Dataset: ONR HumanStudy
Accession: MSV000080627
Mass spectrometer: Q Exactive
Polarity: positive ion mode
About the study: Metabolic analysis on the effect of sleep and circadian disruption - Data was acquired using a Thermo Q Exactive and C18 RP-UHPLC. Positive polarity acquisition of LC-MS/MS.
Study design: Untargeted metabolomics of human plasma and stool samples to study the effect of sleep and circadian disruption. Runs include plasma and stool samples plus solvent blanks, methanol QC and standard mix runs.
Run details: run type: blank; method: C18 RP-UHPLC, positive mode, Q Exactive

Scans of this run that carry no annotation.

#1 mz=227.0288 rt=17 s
214.0154,13.2
211.1264,19.1
205.0122,22.1
204.9606,9.5
203.9401,4.3
190.9993,13.3
162.9689,4.0
159.0253,8.2
141.0137,25.3
136.0083,26.2
117.9975,96.2
100.9486,35.6
99.9869,100.0
97.0648,3.4
84.9605,8.7
64.9781,10.1
58.9608,49.1
57.0706,4.6

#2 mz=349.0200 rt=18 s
349.0178,100.0
307.0228,22.8
305.0267,57.0
263.0358,6.2
261.0389,42.4
259.0260,20.7
235.0420,24.4
234.0483,6.7
233.0426,84.5
219.0310,13.9
215.0354,12.7
207.9780,15.8
199.0518,19.5
190.0533,6.1
187.0041,12.6
161.9716,12.5
159.0070,10.2
112.0995,21.2

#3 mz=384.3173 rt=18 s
297.3081,27.4
296.3049,100.0
140.1436,18.6
109.0654,3.7
97.0653,3.9
58.0658,4.7

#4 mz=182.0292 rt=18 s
161.0091,3.6
160.0136,11.1
159.9690,19.0
159.0130,100.0
158.0168,4.2
156.9973,7.1
144.9975,12.5
141.9586,14.5
131.9742,34.8
130.9819,16.8
116.9661,12.6
113.9637,72.5
90.9475,5.2
72.9373,9.1

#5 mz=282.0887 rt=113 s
282.0891,38.9
214.1165,3.3
213.1132,8.4
207.0425,23.4
206.0389,100.0
205.0468,13.3
204.0436,7.3
159.0104,8.7
158.0065,43.1
157.0147,5.7
125.0906,18.2
124.0869,66.1
122.0713,4.6
109.0478,8.7
108.0443,30.4
93.0528,3.5
92.0493,13.3
68.0497,3.3

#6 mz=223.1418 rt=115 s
223.1415,100.0
201.9451,0.7
200.9721,8.2
199.9967,13.4
194.9940,3.4
178.9581,0.8
177.9588,5.9
176.9809,13.1
174.9946,2.5
159.9694,6.3
159.9480,0.7
156.9844,3.6
155.9747,10.7
141.9588,4.3
137.9651,0.8
132.9598,1.0
131.9749,1.5
113.9637,5.9

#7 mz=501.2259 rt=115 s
302.0798,8.2
301.0718,44.6
224.1448,13.6
223.1415,100.0

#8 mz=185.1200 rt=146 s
181.9508,22.3
163.9402,34.5
163.0044,8.5
162.0073,18.6
153.9559,9.6
146.9613,15.7
143.9968,14.8
135.9456,11.0
128.9508,20.2
123.9454,23.5
120.9810,12.0
117.9798,13.1
105.9348,16.1
102.9702,21.9
90.9476,14.8
88.0216,7.2
84.9597,100.0
55.9348,24.0

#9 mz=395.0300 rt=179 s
387.0503,4.3
386.0509,17.4
385.0484,100.0
370.0305,5.1
368.0445,9.1
367.0378,70.8
355.0498,13.6
352.0182,3.0
349.0327,3.9
311.0853,13.6
306.0689,3.3
86.0969,5.3
81.0707,3.2

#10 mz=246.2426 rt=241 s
246.2425,84.4
230.1415,19.8
228.2353,6.2
228.1268,12.1
224.9618,20.2
206.9505,6.9
204.9692,4.9
201.9448,6.8
201.0090,5.0
194.9845,5.7
176.9718,30.2
146.9630,4.6
128.9516,4.6
125.0917,5.8
124.0870,100.0
106.0863,3.7
88.0768,4.5
57.0704,3.8

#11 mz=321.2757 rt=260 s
321.2757,69.8
210.1559,7.3
209.1508,100.0
110.9519,3.7
108.9883,3.7
58.0658,4.3

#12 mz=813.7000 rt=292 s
186.0777,3.4
185.0770,10.1
184.0734,100.0
124.9999,4.5
86.0964,11.6

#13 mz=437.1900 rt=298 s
437.1934,100.0
303.1230,2.1
274.8164,1.6
245.0458,1.5
184.0761,13.3
181.2080,1.5
155.0112,1.5
141.9608,1.6
86.0972,6.4
61.9115,1.3

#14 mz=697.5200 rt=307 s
639.4662,16.7
638.4511,45.1
637.4444,4.4
515.4629,33.0
514.4597,68.1
513.4567,5.7
494.3547,4.0
439.3445,4.5
428.4405,3.5
313.0660,3.5
185.0790,4.0
184.0733,100.0
146.9818,53.9
104.1076,3.3
86.0965,79.5
86.0315,3.4
71.0733,4.3

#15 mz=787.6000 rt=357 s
185.0768,10.8
184.0733,100.0
124.9998,4.9
86.0964,12.3

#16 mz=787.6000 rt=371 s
185.0768,10.7
184.0733,100.0
124.9998,4.7
86.0964,11.3

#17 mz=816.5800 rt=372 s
185.0770,7.3
184.0734,100.0
146.9817,16.3
125.0013,3.6
97.1020,3.1
86.0964,21.5
83.0855,3.4
69.0701,4.1
57.0703,3.2

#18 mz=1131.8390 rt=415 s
918.3178,5.2
725.5635,6.7
666.4842,6.1
597.4922,5.8
542.4951,14.8
484.5311,5.5
207.7941,5.0
195.0296,4.8
184.0734,75.0
183.2197,4.7
146.9818,100.0
124.8405,4.4
86.0964,60.9
82.9535,3.9
81.0701,4.2
61.0672,4.4
53.9867,3.9

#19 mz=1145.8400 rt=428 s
725.5688,3.5
692.9706,3.5
542.5063,5.1
184.0734,100.0
146.9819,65.2
109.1025,3.5
86.0965,52.6
81.0705,3.1

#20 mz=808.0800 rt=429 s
625.5154,5.4
185.0770,11.6
184.0734,100.0
146.9819,40.9
124.9999,5.3
95.0855,3.9
86.0964,28.8
81.0700,3.9

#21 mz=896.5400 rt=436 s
784.3907,7.5
645.4927,11.2
242.9844,7.2
184.0757,15.4
146.9818,100.0
145.0999,6.9
141.8318,6.1
119.9893,6.0
116.9199,6.3
86.0966,61.4
71.0735,6.3
52.9956,5.4

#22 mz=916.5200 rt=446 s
782.5669,5.0
780.5626,12.5
721.4976,4.3
654.7839,4.2
597.4989,5.7
266.9799,4.1
146.9819,100.0
109.1018,4.1
95.0861,4.0
91.9229,3.1
86.0964,46.6
81.0702,3.9
57.0706,3.6

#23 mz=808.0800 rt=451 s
625.5153,4.6
185.0770,12.5
184.0734,100.0
146.9818,33.7
124.9998,5.4
95.0854,3.1
86.0964,27.0

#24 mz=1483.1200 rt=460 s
725.5560,4.3
666.4822,4.3
542.4916,8.8
198.0894,3.9
185.0771,4.4
184.0735,100.0
146.9818,30.7
125.0001,3.5
86.0965,33.9
